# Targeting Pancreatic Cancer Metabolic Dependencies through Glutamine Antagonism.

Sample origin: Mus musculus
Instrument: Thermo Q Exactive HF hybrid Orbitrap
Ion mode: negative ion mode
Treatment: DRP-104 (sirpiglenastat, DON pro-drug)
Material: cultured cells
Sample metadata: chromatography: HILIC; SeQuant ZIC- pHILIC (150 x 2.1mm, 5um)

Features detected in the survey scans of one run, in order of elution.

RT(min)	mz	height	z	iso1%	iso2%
3.84	93.0175	6.7e4	-	-	-
3.84	166.4847	6.7e4	-	-	-
3.84	78.0183	5.4e4	-	-	-
3.84	78.0302	5.4e4	-	-	-
3.84	726.5422	4.5e4	1	52	-
3.84	346.1399	3.4e4	-	-	-
3.84	78.0526	3.4e4	-	-	-
3.84	143.9146	3.4e4	-	-	-
3.84	187.0602	3.1e4	-	-	-
3.84	78.0529	2.9e4	-	-	-
3.84	165.0405	2.8e4	-	-	-
3.87	167.0195	9.4e4	-	-	-
3.87	166.9425	8.5e4	-	-	-
3.87	121.9216	8.3e4	-	-	-
3.87	848.5986	8.2e4	-	-	-
3.87	121.8992	7.8e4	-	-	-
3.87	143.9142	6.2e4	-	-	-
3.87	209.0447	5.9e4	-	-	-
3.87	78.0414	5.1e4	-	-	-
3.87	99.9243	4.2e4	-	-	-
3.87	699.4944	4.1e4	-	-	-
3.87	166.0036	3.2e4	-	-	-
3.87	199.1694	3.0e4	-	-	-
3.87	874.6144	2.7e4	-	-	-
3.89	116.9331	1.6e5	-	-	-
3.89	806.5890	1.5e5	1	57	-
3.89	832.6045	6.9e4	1	57	-
3.89	487.6827	4.2e4	-	-	-
3.89	121.9231	3.0e4	-	-	-
3.91	847.5870	9.2e4	-	-	-
3.91	106.0397	8.2e4	-	-	-
3.91	121.9415	3.9e4	-	-	-
3.91	171.0654	2.8e4	-	-	-
3.94	849.6025	4.2e4	-	-	-
3.96	181.9730	4.9e4	-	-	-
3.96	120.9953	3.6e4	-	-	-
3.96	136.8614	3.3e4	-	-	-
3.98	728.5575	3.0e4	-	-	-
4.00	224.8026	3.3e4	-	-	-
4.02	166.0189	1.1e5	-	-	-
4.07	354.0512	6.9e4	1	11	-
4.07	121.9173	2.8e4	-	-	-
4.09	134.8641	1.3e5	-	-	-
4.11	115.0387	2.8e4	-	-	-
4.14	101.0594	5.9e4	-	-	-
4.23	190.0535	9.4e4	-	-	-
4.23	166.0171	4.8e4	-	-	-
4.30	196.8660	1.6e5	-	-	-
4.30	93.0176	3.2e4	-	-	-
4.33	107.0351	9.0e4	-	-	-
4.36	194.8678	1.9e5	-	-	-
4.36	143.9143	4.6e4	-	-	-
4.36	121.0633	4.2e4	-	-	-
4.36	121.8964	2.7e4	-	-	-
4.38	121.0284	1.8e5	-	-	-
4.41	107.0349	7.1e4	-	-	-
4.41	121.0158	4.6e4	-	-	-
4.43	214.8319	7.3e4	-	-	-
4.43	121.0151	5.2e4	-	-	-
4.43	143.9148	2.6e4	-	-	-
4.46	162.9018	5.1e4	-	-	-
4.46	121.9412	2.7e4	-	-	-
4.46	78.0395	2.7e4	-	-	-
4.48	166.0926	6.4e4	-	-	-
4.48	157.1226	5.9e4	-	-	-
4.48	245.1617	5.7e4	1	13	-
4.48	91.0368	4.6e4	-	-	-
4.48	94.9960	4.1e4	-	-	-
4.48	143.1065	3.2e4	-	-	-
4.50	166.9816	3.0e4	-	-	-
4.52	205.8663	2.8e4	-	-	-
4.52	157.0498	2.8e4	-	-	-
4.56	165.0774	3.5e4	-	-	-
4.58	245.1637	5.2e4	-	-	-
4.58	91.0371	3.7e4	-	-	-
4.60	91.0054	4.4e4	-	-	-
4.60	127.9831	2.7e4	-	-	-
4.63	121.9184	3.2e4	-	-	-
4.63	125.0345	2.7e4	-	-	-
4.65	215.1029	1.2e5	1	7	-
4.65	165.0774	3.8e4	-	-	-
4.65	203.0817	3.4e4	-	-	-
4.67	121.9200	3.1e4	-	-	-
4.69	166.0916	6.4e4	-	-	-
4.76	121.9205	2.9e4	-	-	-
4.76	134.0461	2.9e4	-	-	-
4.76	780.5727	2.6e4	-	-	-
4.78	245.0240	5.8e4	-	-	-
4.80	245.1637	3.4e4	-	-	-
4.84	166.0144	6.8e4	-	-	-
4.84	94.9628	4.3e4	-	-	-
4.84	127.9826	2.9e4	-	-	-
4.97	106.0398	1.8e5	-	-	-
4.97	107.0349	4.6e4	-	-	-
4.99	129.0543	3.0e4	-	-	-
5.02	143.1067	3.3e4	-	-	-
5.06	94.9629	4.3e4	-	-	-
5.06	91.0054	3.5e4	-	-	-
5.06	93.0175	3.2e4	-	-	-
5.09	128.0338	2.9e4	-	-	-
